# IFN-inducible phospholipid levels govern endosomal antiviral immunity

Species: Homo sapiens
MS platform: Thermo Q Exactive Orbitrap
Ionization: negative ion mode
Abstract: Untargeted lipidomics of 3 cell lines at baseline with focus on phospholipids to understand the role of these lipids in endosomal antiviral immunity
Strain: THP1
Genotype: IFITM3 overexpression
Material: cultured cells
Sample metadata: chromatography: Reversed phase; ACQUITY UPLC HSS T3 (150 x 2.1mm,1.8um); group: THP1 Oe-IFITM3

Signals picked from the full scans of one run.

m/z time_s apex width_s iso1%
1179.7419 662 2.0e5 7 65
909.5536 663 1.3e6 7 57
847.5377 665 4.5e5 11 47
655.4242 665 2.5e5 4 -
736.4952 666 2.8e5 8 41
733.5055 666 2.6e5 6 36
895.5740 666 1.6e5 10 57
245.8954 667 2.3e5 33 -
827.5845 669 1.0e6 6 50
801.5685 669 3.9e5 7 50
979.5578 672 1.6e5 8 55
911.5683 673 6.8e6 7 56
970.5294 673 4.9e5 11 49
993.5729 673 2.2e5 7 56
885.5527 674 4.6e7 8 52
835.5372 674 6.6e6 8 48
967.5559 674 1.1e6 8 57
953.5405 674 8.5e5 8 54
985.4787 674 3.5e5 7 56
845.5566 676 2.4e5 9 43
943.5560 678 3.2e5 11 49
929.5405 678 2.4e5 11 53
946.5299 678 1.9e5 18 -
861.5528 680 1.2e7 11 50
847.4466 680 4.8e5 4 53
721.5055 680 3.3e5 4 44
747.5207 681 2.5e7 5 44
815.5087 681 5.8e5 5 47
829.5241 681 5.2e5 5 45
832.4986 681 3.5e5 5 50
895.5740 681 2.7e5 7 45
773.5367 682 1.7e6 8 49
873.5525 682 9.2e5 8 51
899.5675 682 2.3e5 18 45
762.5104 682 1.7e5 8 53
311.2966 684 1.0e6 5 22
337.3123 684 4.2e5 5 22
1254.7715 684 2.5e5 4 -
916.6055 684 1.6e5 4 -
449.3140 685 3.3e5 90 -
887.5685 687 1.8e7 16 52
969.5717 687 5.5e5 18 52
955.5561 687 4.3e5 16 -
972.5461 687 3.7e5 18 51
848.5470 687 1.8e5 15 -
803.5839 689 1.8e6 6 49
849.5528 689 8.2e5 11 44
897.5892 691 1.0e6 8 55
799.5546 691 1.9e5 6 64
913.5845 692 2.1e6 8 56
871.5739 692 1.2e6 7 52
738.5107 692 7.0e5 8 43
875.5685 693 5.7e5 18 48
586.3290 693 3.0e5 79 41
821.5574 693 2.7e5 10 47
761.5365 695 2.1e6 5 44
956.5592 695 2.2e5 18 33
760.4939 698 2.3e5 15 47
243.8999 699 5.0e5 41 -
762.5098 699 2.6e5 7 50
847.5729 699 2.1e5 14 35
245.8954 700 2.1e5 39 -
901.5845 702 6.3e5 10 54
463.3298 702 2.1e5 97 -
863.5688 703 9.6e6 10 50
945.5717 703 2.8e5 10 49
948.5466 703 2.4e5 10 54
931.5562 703 2.1e5 10 56
699.4808 703 1.8e5 25 58
1175.7821 704 1.1e6 6 78
873.5890 704 2.9e5 18 45
740.5265 706 3.5e5 10 40
692.4687 706 2.9e5 11 40
890.5878 707 1.0e6 17 29
764.5262 707 5.1e5 15 46
775.5524 709 5.9e6 6 47
749.5368 709 6.4e5 6 44
1285.7690 709 4.1e5 11 71
425.3652 709 3.1e5 6 30
798.5326 709 2.4e5 33 49
860.5313 709 1.6e5 6 -
843.5396 709 1.6e5 6 -
1271.7530 710 3.2e5 11 70
1225.7469 710 3.0e5 14 71
1261.8195 711 2.2e5 15 74
915.6002 713 4.0e5 13 52
782.5373 713 3.5e5 10 50
805.5995 713 2.0e5 4 -
719.5375 714 4.6e5 14 40
718.4844 714 3.5e5 14 44
1235.8047 714 2.5e5 11 72
722.5009 717 3.2e5 18 39
833.6312 718 4.2e6 6 51
759.5692 718 2.3e5 18 45
1068.6730 720 1.1e6 8 59
1082.6885 720 1.0e6 8 59
745.5534 720 5.5e5 17 46
1022.6667 720 3.2e5 8 61
1085.6591 720 3.1e5 7 59
744.5000 720 2.5e5 15 45
762.5364 720 2.1e5 10 39
1058.6445 720 1.7e5 8 55
824.5482 721 2.4e6 12 49
838.5636 721 1.1e6 14 49
850.5632 723 1.2e6 25 54
748.5167 723 6.1e5 25 42
841.5383 723 4.2e5 12 55
707.4878 723 3.1e5 15 -
867.5535 723 2.3e5 25 47
792.5576 723 1.7e5 19 52
849.5892 724 1.9e5 14 -
736.4949 727 2.5e6 8 45
706.4843 727 6.4e5 15 -
762.5101 728 3.8e6 12 47
906.6196 731 1.2e6 7 54
920.6358 731 1.1e6 7 56
774.5323 731 9.4e5 32 44
923.6094 731 3.9e5 7 52
860.6133 732 6.2e5 7 56
896.5940 732 1.6e5 6 54
766.5419 734 6.4e5 10 46
791.5200 735 1.7e5 28 57
817.5386 736 4.3e5 21 49
876.5787 736 3.6e5 18 59
732.4981 736 2.0e5 17 46
800.5480 738 2.6e6 23 48
365.3437 738 6.0e5 6 29
843.5542 738 3.3e5 32 47
814.5638 739 1.1e6 33 51
712.4954 739 9.0e5 17 45
694.4843 739 2.8e5 15 41
790.5422 739 2.2e5 7 27
733.5532 741 5.9e5 17 47
339.3280 742 5.6e5 6 25
788.5240 743 8.0e5 12 50
1263.8356 746 3.6e5 12 73
808.5529 747 4.8e5 16 49
750.5095 749 4.7e5 10 50
822.5689 749 2.9e5 23 46
762.5344 750 3.4e5 25 44
720.5000 752 2.7e7 11 46
491.3611 752 1.3e6 149 -
788.4901 752 8.6e5 11 45
783.4960 752 7.5e5 11 44
802.5036 752 7.0e5 12 44
1442.0073 752 5.3e5 8 86
805.4784 752 4.4e5 12 45
768.5577 752 2.5e5 11 40
820.4255 752 2.1e5 12 44
761.5559 753 1.6e6 5 39
744.5658 753 1.6e6 5 44
758.5813 753 1.2e6 5 41
788.5505 753 5.3e5 19 45
734.5372 753 3.2e5 5 37
698.5596 753 2.8e5 5 36
1420.0676 753 1.7e5 5 95
826.5635 754 2.3e6 33 53
852.5788 756 2.2e6 24 52
840.5791 756 1.1e6 36 52
866.5948 756 1.0e6 23 51
869.5697 756 2.7e5 18 53
878.5947 757 6.9e5 16 61
708.4991 757 3.6e5 18 45
892.6103 757 3.2e5 16 63
597.4869 757 2.1e5 5 -
758.5376 757 1.6e5 27 -
834.5683 758 1.7e5 12 45
738.5110 760 1.7e6 12 43
790.5407 760 1.4e6 8 47
836.5837 760 4.9e5 39 58
810.5685 761 1.7e6 15 53
824.5836 761 7.4e5 16 49
798.5686 762 1.7e5 32 -
784.5527 764 3.0e5 16 -
737.5418 764 2.7e5 11 41
1096.7043 764 2.0e5 8 61
726.5110 764 1.5e5 26 -
747.5684 765 9.3e6 13 44
761.5843 765 4.1e6 13 44
764.5536 765 9.7e5 9 44
687.5446 765 4.5e5 13 46
750.5319 766 2.5e6 16 45
767.5215 766 2.8e5 12 52
746.5156 768 6.4e6 22 47
776.5475 769 1.0e7 21 45
793.5376 769 8.5e5 24 -
858.5517 769 4.0e5 23 44
790.5651 770 4.0e6 21 46
844.5354 770 2.5e5 26 36
885.5701 770 2.1e5 27 -
802.5633 772 1.1e7 23 49
816.5791 772 4.9e6 23 51
696.4999 772 1.4e6 19 43
870.5493 772 2.8e5 25 59
772.5283 773 7.8e5 17 48
884.5668 774 4.2e5 25 -
1496.0760 774 1.7e5 12 93
764.5256 776 1.1e7 13 48
828.5789 776 6.3e6 30 50
767.5330 776 3.0e5 8 -
